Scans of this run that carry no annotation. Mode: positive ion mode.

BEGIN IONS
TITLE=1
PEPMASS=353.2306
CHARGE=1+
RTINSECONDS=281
353.2304 100
97.0650 12
123.0811 8
99.0441 7
101.0601 6
95.0857 4
210.2544 4
127.9225 4
131.0699 4
170.9550 4
END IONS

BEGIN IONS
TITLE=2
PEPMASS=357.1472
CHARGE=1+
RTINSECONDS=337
357.1478 100
296.2952 17
97.0651 7
109.1016 6
233.1554 6
245.2243 6
303.0920 6
95.0863 6
338.7936 5
END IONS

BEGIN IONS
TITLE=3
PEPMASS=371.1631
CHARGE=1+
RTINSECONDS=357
371.1630 100
109.1014 11
123.0805 9
95.0858 7
170.0748 7
142.0114 6
END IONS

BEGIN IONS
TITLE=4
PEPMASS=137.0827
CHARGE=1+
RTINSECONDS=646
96.0558 100
137.0827 60
55.0297 36
55.0422 25
95.0606 24
56.0500 21
110.0714 15
83.0608 13
69.0452 11
109.0760 9
END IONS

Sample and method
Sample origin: Homo sapiens
MS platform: Q Exactive
Material: tooth crown (enamel and dentin)
Method: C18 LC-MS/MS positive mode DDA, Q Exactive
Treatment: no bleaching (control)
Study: phase 3 300 human teeth samples
